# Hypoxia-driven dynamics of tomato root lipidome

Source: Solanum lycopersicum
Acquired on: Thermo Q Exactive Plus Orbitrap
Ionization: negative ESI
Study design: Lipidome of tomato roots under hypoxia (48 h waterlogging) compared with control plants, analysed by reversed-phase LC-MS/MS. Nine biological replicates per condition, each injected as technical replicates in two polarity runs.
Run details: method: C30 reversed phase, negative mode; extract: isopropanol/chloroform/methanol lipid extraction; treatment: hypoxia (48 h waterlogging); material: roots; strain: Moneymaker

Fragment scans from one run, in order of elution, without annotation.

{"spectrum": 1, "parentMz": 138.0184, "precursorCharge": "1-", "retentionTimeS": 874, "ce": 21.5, "peak_list": [[69.0882,5.3],[77.9136,5.5],[108.0204,8.3],[138.0184,100.0]]}

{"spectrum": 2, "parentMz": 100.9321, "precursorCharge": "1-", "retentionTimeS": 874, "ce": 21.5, "peak_list": [[99.9243,34.0],[100.9244,43.8],[100.9321,100.0],[101.0228,3.3]]}

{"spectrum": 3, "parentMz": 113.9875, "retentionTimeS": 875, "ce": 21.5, "peak_list": [[68.9942,100.0],[69.9976,92.8],[113.9878,18.8]]}

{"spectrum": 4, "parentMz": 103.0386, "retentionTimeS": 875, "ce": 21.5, "peak_list": [[57.0331,100.0],[59.0486,25.4],[71.2203,49.8],[103.0388,34.8]]}

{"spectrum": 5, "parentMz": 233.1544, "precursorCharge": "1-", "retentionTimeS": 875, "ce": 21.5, "peak_list": [[70.0972,9.6],[73.9061,1.0],[83.0487,1.8],[114.1230,1.2],[120.0300,1.4],[198.8890,1.1],[201.9401,1.2],[233.1544,100.0]]}

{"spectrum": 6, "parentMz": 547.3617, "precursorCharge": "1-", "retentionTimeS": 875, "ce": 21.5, "peak_list": [[68.9942,10.3],[97.2642,5.6],[97.2697,5.6],[112.9842,100.0],[219.4616,6.0],[219.4806,6.6]]}

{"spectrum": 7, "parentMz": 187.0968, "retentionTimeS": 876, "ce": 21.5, "peak_list": [[125.0958,44.5],[126.0986,4.4],[142.8971,8.1],[143.8976,7.9],[158.8916,8.9],[159.8927,11.0],[187.0968,100.0]]}

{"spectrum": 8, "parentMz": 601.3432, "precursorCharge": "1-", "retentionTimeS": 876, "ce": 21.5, "peak_list": [[537.3364,4.8],[565.3661,100.0]]}

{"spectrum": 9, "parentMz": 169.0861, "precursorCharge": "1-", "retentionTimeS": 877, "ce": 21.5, "peak_list": [[71.0486,6.6],[79.9706,5.8],[125.0958,100.0],[161.1205,5.6],[169.0861,32.6]]}

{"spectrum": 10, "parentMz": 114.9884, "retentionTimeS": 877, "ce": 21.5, "peak_list": [[68.9943,98.7],[97.9298,17.9],[99.9243,100.0]]}

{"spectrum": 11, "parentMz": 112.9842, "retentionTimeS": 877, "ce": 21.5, "peak_list": [[68.9942,100.0],[112.9842,10.4]]}

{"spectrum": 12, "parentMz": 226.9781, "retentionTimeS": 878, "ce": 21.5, "peak_list": [[68.9942,8.5],[112.9843,100.0],[113.0105,5.1],[126.0238,7.2]]}

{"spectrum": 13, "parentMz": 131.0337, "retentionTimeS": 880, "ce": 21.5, "peak_list": [[71.0712,100.0],[85.0645,21.6],[87.0436,68.4],[99.9245,49.8],[112.8923,24.3],[113.9247,67.3],[127.0980,19.2],[131.0337,46.6]]}

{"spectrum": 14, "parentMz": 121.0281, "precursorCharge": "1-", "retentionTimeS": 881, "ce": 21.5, "peak_list": [[70.9440,2.9],[70.9498,17.3],[70.9537,3.7],[85.0007,2.8],[94.0282,3.9],[121.0282,100.0]]}

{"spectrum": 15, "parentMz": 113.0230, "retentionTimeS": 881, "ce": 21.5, "peak_list": [[68.9942,100.0]]}

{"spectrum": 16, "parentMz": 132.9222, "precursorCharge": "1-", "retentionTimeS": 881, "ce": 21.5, "peak_list": [[100.9322,4.8],[115.9193,100.0],[116.9197,4.8],[132.9221,22.7]]}

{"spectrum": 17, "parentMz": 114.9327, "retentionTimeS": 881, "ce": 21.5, "peak_list": [[68.9942,41.2],[69.0254,100.0],[97.9295,5.5],[99.9244,37.4],[114.9326,54.6]]}

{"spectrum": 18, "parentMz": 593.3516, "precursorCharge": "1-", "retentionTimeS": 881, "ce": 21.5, "peak_list": [[54.9362,8.8],[80.0186,8.1],[100.9322,13.3],[111.1277,9.3],[115.9195,50.6],[158.9742,100.0],[324.2545,15.9]]}

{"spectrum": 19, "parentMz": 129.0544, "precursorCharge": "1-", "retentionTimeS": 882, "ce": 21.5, "peak_list": [[57.4572,34.8],[71.2183,83.6],[71.2224,100.0],[77.7106,28.9],[85.0279,93.2],[129.0545,69.3]]}

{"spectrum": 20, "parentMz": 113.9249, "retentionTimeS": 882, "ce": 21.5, "peak_list": [[68.9942,100.0],[69.9976,95.0],[113.9248,42.6]]}

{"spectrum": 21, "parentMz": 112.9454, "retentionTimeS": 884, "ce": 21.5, "peak_list": [[68.9942,100.0]]}

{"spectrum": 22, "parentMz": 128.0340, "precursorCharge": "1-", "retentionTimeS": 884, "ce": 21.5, "peak_list": [[74.0931,9.8],[103.0616,11.4],[115.9682,12.1],[128.0339,100.0]]}

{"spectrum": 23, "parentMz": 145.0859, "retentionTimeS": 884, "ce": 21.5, "peak_list": [[69.9077,16.7],[83.0486,12.8],[99.0800,5.0],[100.9321,37.5],[101.0592,13.2],[101.9323,5.0],[115.9193,100.0],[116.9194,9.8],[145.0858,9.3]]}

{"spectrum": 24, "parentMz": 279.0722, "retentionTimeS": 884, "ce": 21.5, "peak_list": [[99.0076,30.1],[129.0177,100.0],[276.1383,22.8]]}

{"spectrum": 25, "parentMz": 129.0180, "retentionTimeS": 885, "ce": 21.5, "peak_list": [[85.0279,100.0],[95.8838,60.4],[101.0233,97.7],[129.0185,78.4]]}

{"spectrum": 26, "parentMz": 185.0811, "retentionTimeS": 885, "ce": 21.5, "peak_list": [[86.9989,12.1],[110.9610,10.3],[123.0805,14.5],[140.8989,37.1],[141.0907,100.0],[156.8938,66.8],[185.0811,75.7]]}

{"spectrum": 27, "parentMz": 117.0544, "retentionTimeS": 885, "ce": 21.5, "peak_list": [[73.0279,25.3],[99.9243,100.0],[100.9245,15.3],[117.0545,5.9]]}

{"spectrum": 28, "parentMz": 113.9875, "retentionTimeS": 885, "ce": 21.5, "peak_list": [[68.9942,100.0],[69.9976,86.6],[97.9297,4.5],[113.9874,17.5]]}

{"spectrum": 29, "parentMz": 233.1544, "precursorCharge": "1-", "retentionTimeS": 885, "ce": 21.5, "peak_list": [[107.1233,1.2],[188.9406,1.3],[201.9411,1.2],[233.1544,100.0]]}

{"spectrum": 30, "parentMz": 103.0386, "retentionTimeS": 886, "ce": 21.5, "peak_list": [[57.0331,100.0],[59.0486,16.9],[103.0386,40.2]]}

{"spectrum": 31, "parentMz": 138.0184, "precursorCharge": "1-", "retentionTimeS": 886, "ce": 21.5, "peak_list": [[53.7291,4.9],[71.2106,21.4],[71.2148,11.7],[88.7494,5.9],[93.5534,5.1],[106.5023,6.0],[108.0203,7.8],[138.0184,100.0]]}

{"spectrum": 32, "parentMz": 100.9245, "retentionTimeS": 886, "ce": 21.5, "peak_list": [[54.2517,3.8],[58.2042,4.4],[62.1567,4.8],[71.2185,22.3],[71.2222,8.9],[100.9246,100.0]]}

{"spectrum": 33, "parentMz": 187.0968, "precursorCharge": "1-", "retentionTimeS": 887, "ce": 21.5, "peak_list": [[125.0959,50.1],[136.1526,2.2],[142.8974,5.4],[143.8978,5.9],[158.8921,7.6],[159.8927,8.1],[187.0968,100.0]]}

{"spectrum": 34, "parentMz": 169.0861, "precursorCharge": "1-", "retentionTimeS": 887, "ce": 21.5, "peak_list": [[52.0457,5.7],[71.0485,9.2],[77.9455,5.2],[94.9674,5.1],[118.9529,5.1],[125.0589,6.0],[125.0958,100.0],[169.0863,28.0]]}

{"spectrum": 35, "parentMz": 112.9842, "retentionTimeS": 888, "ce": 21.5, "peak_list": [[68.9942,100.0],[112.9842,9.9]]}

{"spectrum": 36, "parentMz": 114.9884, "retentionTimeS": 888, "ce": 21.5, "peak_list": [[68.9943,76.5],[71.0488,7.8],[94.0703,6.8],[97.9304,10.1],[99.9243,100.0],[114.9886,10.1]]}

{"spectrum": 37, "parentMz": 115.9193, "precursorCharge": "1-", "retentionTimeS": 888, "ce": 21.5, "peak_list": [[70.8907,1.6],[70.8950,0.7],[98.0235,0.5],[99.9243,10.3],[115.9193,100.0]]}

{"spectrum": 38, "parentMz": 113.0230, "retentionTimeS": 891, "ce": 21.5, "peak_list": [[68.9942,100.0]]}

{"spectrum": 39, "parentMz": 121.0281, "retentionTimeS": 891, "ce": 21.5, "peak_list": [[67.1988,2.9],[71.0718,17.7],[81.1926,3.4],[98.7974,3.0],[102.1514,2.9],[121.0281,100.0]]}

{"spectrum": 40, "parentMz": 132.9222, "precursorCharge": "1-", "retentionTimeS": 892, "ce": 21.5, "peak_list": [[69.0267,24.5],[100.9322,6.1],[115.9193,100.0],[132.9222,20.9]]}

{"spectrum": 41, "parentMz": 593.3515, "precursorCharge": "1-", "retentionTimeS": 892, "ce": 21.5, "peak_list": [[70.9136,12.9],[70.9178,6.5],[100.9321,9.5],[115.9194,34.2],[158.9744,100.0],[325.2574,4.4]]}

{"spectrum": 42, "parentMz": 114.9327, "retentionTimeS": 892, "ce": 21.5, "peak_list": [[68.9943,51.4],[71.0485,4.7],[97.9298,7.7],[99.9242,58.4],[105.0643,3.6],[114.9327,100.0]]}

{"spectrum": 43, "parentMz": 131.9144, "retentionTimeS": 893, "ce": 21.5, "peak_list": [[70.8416,15.7],[99.9242,12.3],[100.9320,5.3],[115.9193,100.0]]}

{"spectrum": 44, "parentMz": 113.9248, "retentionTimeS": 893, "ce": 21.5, "peak_list": [[68.9942,100.0],[69.9975,96.8],[97.9297,7.7],[113.9249,79.4]]}

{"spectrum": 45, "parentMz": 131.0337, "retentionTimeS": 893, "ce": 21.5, "peak_list": [[67.8915,16.5],[85.0646,23.5],[87.0436,40.7],[99.9242,53.6],[113.9249,100.0],[131.0335,28.7]]}

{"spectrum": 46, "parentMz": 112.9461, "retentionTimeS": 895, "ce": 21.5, "peak_list": [[68.9942,100.0]]}

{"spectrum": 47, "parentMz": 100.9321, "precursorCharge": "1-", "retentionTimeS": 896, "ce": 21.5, "peak_list": [[52.9408,0.7],[52.9968,0.8],[76.1108,0.8],[100.9322,100.0]]}

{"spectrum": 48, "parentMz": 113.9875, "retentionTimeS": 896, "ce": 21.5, "peak_list": [[68.9942,100.0],[69.9976,77.6],[97.9300,9.2],[113.9878,17.7]]}

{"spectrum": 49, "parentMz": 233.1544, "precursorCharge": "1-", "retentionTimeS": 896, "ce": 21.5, "peak_list": [[83.0486,2.4],[87.9929,1.1],[188.9415,1.9],[200.9396,1.7],[201.9407,1.9],[233.1543,100.0]]}

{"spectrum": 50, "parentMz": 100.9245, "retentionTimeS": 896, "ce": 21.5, "peak_list": [[61.0671,1.9],[100.9245,100.0]]}

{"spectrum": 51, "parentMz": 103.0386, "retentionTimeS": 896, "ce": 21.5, "peak_list": [[57.0331,100.0],[59.0488,22.4],[100.9246,27.1],[103.0385,20.5]]}

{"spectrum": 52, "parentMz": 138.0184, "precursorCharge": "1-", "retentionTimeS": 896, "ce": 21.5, "peak_list": [[71.0683,7.9],[71.0714,26.9],[108.0202,6.7],[138.0183,100.0]]}

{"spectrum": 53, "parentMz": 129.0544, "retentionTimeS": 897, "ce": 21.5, "peak_list": [[54.8415,23.4],[56.5362,20.8],[71.2092,22.5],[71.2179,100.0],[71.2217,51.6],[85.0278,29.7],[99.9243,28.6],[108.7239,19.7]]}

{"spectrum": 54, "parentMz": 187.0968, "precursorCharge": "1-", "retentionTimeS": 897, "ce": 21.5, "peak_list": [[91.9306,3.2],[99.9241,3.5],[125.0957,43.2],[142.8969,7.9],[143.8978,11.1],[158.8919,13.5],[159.8933,16.9],[187.0967,100.0]]}

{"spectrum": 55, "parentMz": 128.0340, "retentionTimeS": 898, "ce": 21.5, "peak_list": [[53.1673,17.6],[62.2495,19.3],[70.3348,87.4],[70.3392,93.2],[82.2360,24.3],[83.5788,18.8],[84.1597,19.9],[105.6605,23.4],[128.0340,100.0]]}

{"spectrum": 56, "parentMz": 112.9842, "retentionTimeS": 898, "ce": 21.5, "peak_list": [[68.9942,100.0],[112.9841,10.6]]}

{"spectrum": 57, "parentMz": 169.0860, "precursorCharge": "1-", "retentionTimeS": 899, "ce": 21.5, "peak_list": [[71.0487,7.6],[119.0662,6.0],[125.0959,100.0],[169.0860,30.3]]}

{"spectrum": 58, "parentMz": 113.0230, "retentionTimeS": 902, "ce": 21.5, "peak_list": [[68.9942,100.0]]}

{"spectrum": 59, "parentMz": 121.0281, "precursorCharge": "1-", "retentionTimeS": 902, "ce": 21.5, "peak_list": [[70.1649,3.2],[70.8003,15.1],[70.8046,5.4],[73.6633,3.5],[93.3727,3.2],[105.1075,3.5],[121.0281,100.0]]}

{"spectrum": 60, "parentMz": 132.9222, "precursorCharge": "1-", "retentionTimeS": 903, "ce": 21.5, "peak_list": [[100.9322,6.5],[115.9193,100.0],[116.9195,5.2],[132.9221,20.5]]}

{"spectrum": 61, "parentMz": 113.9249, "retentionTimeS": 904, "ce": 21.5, "peak_list": [[68.9942,100.0],[69.9976,85.5],[113.9249,38.8]]}

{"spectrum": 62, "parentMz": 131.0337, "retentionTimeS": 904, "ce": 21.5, "peak_list": [[72.0502,24.2],[85.0643,47.9],[87.0436,89.5],[97.8886,31.0],[99.9244,36.7],[113.9246,100.0],[131.0338,40.0]]}

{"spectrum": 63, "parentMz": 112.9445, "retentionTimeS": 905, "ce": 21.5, "peak_list": [[68.9942,100.0],[69.0366,5.7]]}

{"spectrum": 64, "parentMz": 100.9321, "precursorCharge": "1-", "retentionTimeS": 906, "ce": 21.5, "peak_list": [[76.9041,1.9],[100.9321,100.0]]}

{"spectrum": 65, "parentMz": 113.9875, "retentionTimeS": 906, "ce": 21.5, "peak_list": [[68.9942,100.0],[69.9976,80.7],[113.9876,16.5]]}

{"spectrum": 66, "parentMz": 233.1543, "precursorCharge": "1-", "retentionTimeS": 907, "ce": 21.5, "peak_list": [[132.9007,1.1],[167.0781,1.1],[233.1543,100.0]]}

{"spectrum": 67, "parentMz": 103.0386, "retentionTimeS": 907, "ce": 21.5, "peak_list": [[51.9460,11.3],[57.0330,100.0],[59.0486,22.4],[103.0383,25.3]]}

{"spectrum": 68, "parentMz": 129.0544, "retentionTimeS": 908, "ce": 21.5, "peak_list": [[71.0716,100.0],[85.0280,56.1],[129.0544,38.7]]}

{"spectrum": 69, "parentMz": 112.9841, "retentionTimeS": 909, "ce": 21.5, "peak_list": [[68.9942,100.0],[112.9842,11.6]]}

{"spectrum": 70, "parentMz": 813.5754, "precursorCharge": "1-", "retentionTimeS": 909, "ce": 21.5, "peak_list": [[77.0251,7.7],[269.2481,100.0],[279.2329,73.7],[307.6952,8.2],[556.1515,10.5],[686.4705,10.5],[726.5128,14.7],[786.4268,10.7]]}

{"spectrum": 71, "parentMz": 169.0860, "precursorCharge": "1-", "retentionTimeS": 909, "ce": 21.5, "peak_list": [[71.0488,11.2],[97.0644,8.1],[125.0959,100.0],[169.0858,38.6]]}

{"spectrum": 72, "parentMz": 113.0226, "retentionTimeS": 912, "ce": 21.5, "peak_list": [[68.9942,100.0]]}

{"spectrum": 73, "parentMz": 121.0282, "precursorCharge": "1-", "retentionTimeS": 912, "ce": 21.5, "peak_list": [[64.8520,3.1],[71.2198,16.6],[75.8928,2.9],[94.0279,4.3],[121.0282,100.0]]}

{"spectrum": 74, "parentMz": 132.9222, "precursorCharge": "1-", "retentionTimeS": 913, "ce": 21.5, "peak_list": [[100.9323,4.4],[115.9193,100.0],[116.9194,6.9],[132.9220,19.9]]}

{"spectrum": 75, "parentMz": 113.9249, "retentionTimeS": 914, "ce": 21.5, "peak_list": [[68.9942,100.0],[69.9976,82.6],[113.9247,34.1]]}

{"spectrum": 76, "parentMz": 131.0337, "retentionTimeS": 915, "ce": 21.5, "peak_list": [[64.9548,20.7],[85.0645,23.5],[87.0436,100.0],[99.9238,30.1],[113.9248,90.6],[131.0335,39.0]]}

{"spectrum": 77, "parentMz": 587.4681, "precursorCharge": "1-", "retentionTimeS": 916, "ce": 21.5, "peak_list": [[75.9105,2.1],[87.0536,2.2],[122.0026,2.1],[185.0536,2.2],[484.6880,2.3],[543.4775,3.6],[565.5585,3.2],[587.4675,100.0]]}

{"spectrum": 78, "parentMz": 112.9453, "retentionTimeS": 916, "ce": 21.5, "peak_list": [[68.9942,100.0],[69.0369,4.9]]}

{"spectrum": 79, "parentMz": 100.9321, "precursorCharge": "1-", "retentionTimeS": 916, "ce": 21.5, "peak_list": [[66.0431,1.8],[100.9322,100.0]]}

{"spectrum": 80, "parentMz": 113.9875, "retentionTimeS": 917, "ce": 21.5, "peak_list": [[68.9942,97.3],[69.9976,100.0],[70.9299,20.7],[97.9301,6.6],[113.9874,21.7]]}

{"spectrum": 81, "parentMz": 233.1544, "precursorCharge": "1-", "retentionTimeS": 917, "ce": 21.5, "peak_list": [[83.0486,1.8],[92.0324,1.4],[102.1177,1.6],[182.9290,1.3],[233.1543,100.0]]}

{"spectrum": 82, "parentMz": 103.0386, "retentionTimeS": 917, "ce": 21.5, "peak_list": [[57.0331,100.0],[59.0486,34.3],[66.9257,15.5],[103.0385,46.9]]}

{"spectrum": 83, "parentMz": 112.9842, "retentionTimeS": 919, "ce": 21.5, "peak_list": [[68.9942,100.0],[112.9842,9.3]]}

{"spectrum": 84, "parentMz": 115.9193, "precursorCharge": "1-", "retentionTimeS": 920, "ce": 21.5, "peak_list": [[99.9243,11.0],[115.9193,100.0]]}

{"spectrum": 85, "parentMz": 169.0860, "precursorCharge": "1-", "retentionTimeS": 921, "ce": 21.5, "peak_list": [[70.8929,5.2],[71.0485,6.5],[88.1049,5.8],[125.0958,100.0],[169.0860,41.5]]}

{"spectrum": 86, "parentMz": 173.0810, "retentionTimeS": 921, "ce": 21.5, "peak_list": [[59.0122,5.3],[76.0052,6.0],[96.8782,5.9],[107.9394,6.8],[111.0802,46.1],[115.9192,10.7],[116.9272,8.5],[163.9622,5.2],[173.0809,100.0]]}

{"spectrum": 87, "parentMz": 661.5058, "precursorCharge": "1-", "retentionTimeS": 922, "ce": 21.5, "peak_list": [[119.1132,82.4],[152.8991,77.4],[354.1823,92.1],[362.8244,99.0],[559.9163,95.5],[634.9988,100.0]]}

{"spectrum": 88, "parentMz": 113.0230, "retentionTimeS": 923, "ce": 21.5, "peak_list": [[68.9942,100.0]]}

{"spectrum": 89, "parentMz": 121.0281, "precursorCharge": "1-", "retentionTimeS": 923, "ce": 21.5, "peak_list": [[51.8120,3.8],[63.3562,3.4],[66.6472,3.4],[70.2258,28.8],[70.2300,5.0],[70.7604,3.3],[103.7793,3.5],[121.0281,100.0]]}

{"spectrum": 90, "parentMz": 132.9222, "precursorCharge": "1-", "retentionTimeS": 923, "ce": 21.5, "peak_list": [[100.9322,5.4],[115.9193,100.0],[132.9221,18.5]]}

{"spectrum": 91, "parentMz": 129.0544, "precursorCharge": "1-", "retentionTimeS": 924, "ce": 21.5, "peak_list": [[69.6064,100.0],[78.8343,5.7],[84.8219,6.1],[85.0283,8.7],[97.2679,10.0],[126.8644,6.6]]}

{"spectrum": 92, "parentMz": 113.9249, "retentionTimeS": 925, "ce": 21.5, "peak_list": [[68.9942,98.1],[69.9976,100.0],[97.9300,12.4],[113.9248,88.6]]}

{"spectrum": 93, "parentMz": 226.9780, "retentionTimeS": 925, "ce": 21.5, "peak_list": [[68.9942,7.4],[112.9842,100.0],[158.9751,4.4],[219.0207,4.9]]}

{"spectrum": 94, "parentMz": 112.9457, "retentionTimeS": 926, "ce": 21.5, "peak_list": [[68.9942,100.0],[69.0322,4.5]]}

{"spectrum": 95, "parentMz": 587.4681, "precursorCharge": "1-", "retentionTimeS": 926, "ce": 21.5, "peak_list": [[234.9383,1.7],[445.2390,1.7],[543.4812,3.5],[587.4680,100.0]]}

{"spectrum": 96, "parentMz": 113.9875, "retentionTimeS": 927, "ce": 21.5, "peak_list": [[68.9942,100.0],[69.9976,85.5],[70.9288,13.8],[97.9301,11.6],[113.9877,17.6]]}

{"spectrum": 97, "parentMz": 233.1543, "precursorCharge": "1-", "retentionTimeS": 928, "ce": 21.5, "peak_list": [[83.0490,1.6],[83.8748,1.2],[188.9413,2.0],[200.9404,1.7],[233.1543,100.0]]}

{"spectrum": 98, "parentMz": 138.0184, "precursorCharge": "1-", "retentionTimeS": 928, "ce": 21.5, "peak_list": [[53.0050,3.7],[53.0074,3.5],[54.9900,3.9],[55.9013,3.5],[108.0202,5.8],[138.0184,100.0]]}

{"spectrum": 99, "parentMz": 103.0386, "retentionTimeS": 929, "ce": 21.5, "peak_list": [[57.0330,100.0],[59.0487,14.7],[100.9246,13.0],[103.0388,33.2]]}

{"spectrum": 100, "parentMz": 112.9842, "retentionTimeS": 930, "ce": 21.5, "peak_list": [[68.9942,100.0],[112.9842,9.6]]}
